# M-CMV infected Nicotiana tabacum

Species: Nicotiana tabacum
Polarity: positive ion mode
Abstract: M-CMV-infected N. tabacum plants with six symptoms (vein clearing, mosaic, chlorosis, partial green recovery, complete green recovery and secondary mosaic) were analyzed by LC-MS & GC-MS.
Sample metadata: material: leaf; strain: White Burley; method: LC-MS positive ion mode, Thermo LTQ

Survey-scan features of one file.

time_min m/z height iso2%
2.93 237.1 1.3e4 -
2.94 445.4 6.2e4 24
2.94 423.2 5.7e4 -
2.94 122.0 2.9e4 -
2.94 215.1 2.6e4 -
2.94 473.1 1.5e4 -
2.94 103.0 1.5e4 -
2.94 417.4 1.4e4 -
2.94 492.6 1.3e4 -
2.95 641.2 1.3e4 -
2.96 186.1 4.6e4 -
2.96 365.2 4.5e4 -
2.96 360.2 2.6e4 -
2.96 149.1 2.5e4 -
2.96 359.4 2.2e4 -
2.96 410.3 1.8e4 -
2.96 480.0 1.6e4 -
2.96 415.5 1.6e4 -
2.96 429.6 1.4e4 -
2.96 399.3 5.1e4 -
2.96 409.3 3.0e4 -
2.96 251.2 2.3e4 -
2.97 758.5 3.2e4 -
2.97 364.1 2.7e4 -
2.97 809.8 1.9e4 -
2.97 413.4 1.8e4 -
2.97 570.0 1.6e4 -
2.98 431.4 5.6e4 -
2.98 578.4 2.4e4 -
2.98 376.1 1.9e4 -
2.98 513.8 1.8e4 -
2.98 427.3 1.4e4 -
2.98 807.9 1.3e4 -
2.98 283.3 1.3e4 -
2.98 521.6 6.3e4 -
2.98 733.4 6.1e4 -
2.98 327.0 3.3e4 -
2.98 482.5 3.3e4 -
2.98 212.1 3.0e4 -
2.98 329.0 2.9e4 -
2.98 735.7 2.8e4 -
2.98 590.0 2.6e4 -
2.98 426.1 2.5e4 -
2.98 602.3 2.5e4 -
2.98 787.0 2.4e4 -
2.98 782.9 2.1e4 -
2.98 732.4 2.1e4 -
2.98 640.1 2.0e4 -
2.98 316.4 1.9e4 -
2.98 611.8 1.8e4 -
2.98 612.8 1.8e4 -
2.98 328.0 1.8e4 -
2.98 604.2 1.8e4 -
2.98 785.1 1.6e4 -
2.98 476.1 1.6e4 -
2.98 636.0 1.5e4 -
2.98 581.8 1.4e4 -
2.98 558.7 1.4e4 -
2.99 277.2 6.2e4 -
2.99 524.0 5.3e4 -
2.99 510.7 5.2e4 -
2.99 276.0 4.9e4 -
2.99 275.1 4.7e4 -
2.99 522.1 4.4e4 -
2.99 627.1 3.9e4 -
2.99 629.1 3.8e4 -
2.99 375.1 3.0e4 -
2.99 317.1 2.5e4 -
2.99 614.0 2.2e4 -
2.99 328.3 1.6e4 -
2.99 443.1 1.5e4 -
2.99 796.2 1.4e4 -
2.99 673.1 1.3e4 -
3.00 509.5 4.0e4 -
3.00 374.3 2.2e4 -
3.00 274.2 2.2e4 -
3.00 294.4 2.0e4 -
3.00 330.1 2.0e4 -
3.00 413.9 1.6e4 -
3.00 591.8 1.6e4 -
3.00 589.0 1.5e4 -
3.00 545.5 1.5e4 -
3.00 238.2 1.4e4 -
3.00 369.2 1.4e4 -
3.00 346.3 4.2e4 -
3.00 503.8 3.9e4 -
3.00 632.0 3.4e4 -
3.00 216.2 3.4e4 -
3.00 630.0 3.3e4 -
3.00 211.2 2.7e4 -
3.00 206.1 2.3e4 -
3.00 351.2 2.0e4 -
3.00 253.2 2.0e4 -
3.00 575.1 1.6e4 -
3.00 516.4 1.6e4 -
3.00 634.5 1.5e4 -
3.00 315.3 1.3e4 -
3.00 654.1 1.3e4 -
3.01 580.5 3.3e4 -
3.01 114.1 2.4e4 -
3.01 337.2 1.5e4 -
3.02 409.4 6.0e4 -
3.02 404.0 4.8e4 -
3.02 464.2 3.7e4 -
3.02 403.1 2.3e4 -
3.02 672.2 1.6e4 -
3.02 495.9 1.4e4 -
3.02 494.8 1.4e4 -
3.03 215.0 3.8e4 -
3.03 314.0 2.5e4 -
3.03 440.8 2.5e4 -
3.03 417.2 1.5e4 -
3.03 428.7 1.5e4 -
3.03 469.2 1.3e4 -
3.03 500.4 1.3e4 -
3.03 414.1 5.6e4 -
3.03 391.2 5.3e4 -
3.03 415.1 4.7e4 -
3.03 392.1 4.6e4 -
3.03 518.0 2.8e4 -
3.03 536.7 2.4e4 -
3.03 312.9 2.2e4 -
3.03 255.3 1.6e4 -
3.03 327.2 1.5e4 -
3.03 394.2 1.3e4 -
3.04 142.1 5.7e4 -
3.04 553.9 4.5e4 -
3.04 606.0 3.0e4 -
3.04 559.5 2.8e4 -
3.04 462.4 2.8e4 -
3.04 483.1 2.0e4 -
3.04 321.3 1.7e4 -
3.04 564.6 1.6e4 -
3.04 454.3 1.4e4 -
3.04 435.3 1.4e4 -
3.04 553.2 1.3e4 -
3.05 190.1 4.2e4 -
3.05 606.9 2.7e4 -
3.05 505.2 2.0e4 -
3.05 536.1 1.9e4 -
3.05 552.6 1.5e4 -
3.05 616.6 1.4e4 -
3.05 400.3 1.4e4 -
3.05 443.5 5.2e4 -
3.05 118.0 4.8e4 -
3.05 260.1 4.0e4 -
3.05 517.6 3.1e4 -
3.05 798.9 3.0e4 -
3.05 225.2 2.5e4 -
3.05 793.6 2.2e4 -
3.05 191.1 2.2e4 -
3.05 586.3 1.8e4 -
3.05 343.4 1.7e4 -
3.05 571.9 1.4e4 -
3.05 569.0 1.4e4 -
3.05 227.1 1.3e4 -
3.05 316.0 1.3e4 -
3.05 584.0 1.3e4 -
3.05 140.0 1.3e4 -
3.06 295.5 4.8e4 -
3.06 105.1 3.2e4 -
3.06 160.2 2.4e4 -
3.06 226.2 1.7e4 -
3.06 192.1 1.6e4 -
3.06 491.2 1.4e4 -
3.06 591.4 1.3e4 -
3.06 384.3 1.3e4 -
3.07 295.9 4.0e4 -
3.07 809.7 2.2e4 -
3.07 307.3 1.5e4 -
3.07 131.0 1.4e4 -
3.07 252.2 1.4e4 -
3.08 353.1 2.1e4 -
3.08 550.1 1.6e4 -
3.08 375.3 6.8e4 -
3.08 496.3 5.4e4 -
3.08 220.2 4.0e4 -
3.08 497.4 3.7e4 -
3.08 138.0 3.5e4 -
3.08 351.8 2.8e4 -
3.08 841.7 1.8e4 -
3.08 451.9 1.7e4 -
3.08 127.1 1.7e4 -
3.08 438.4 1.7e4 -
3.08 638.5 1.6e4 -
3.08 534.0 1.4e4 -
3.08 221.2 1.3e4 -
3.09 743.7 2.1e4 -
3.09 352.2 2.0e4 -
3.09 101.0 2.0e4 -
3.09 668.7 1.5e4 -
3.09 478.1 1.4e4 -
3.09 568.5 1.3e4 -
3.09 676.7 1.3e4 -
3.10 182.1 5.9e4 -
3.10 736.2 4.7e4 -
3.10 115.3 4.1e4 -
3.10 768.3 3.3e4 -
3.10 477.0 1.9e4 -
3.10 551.5 1.3e4 -
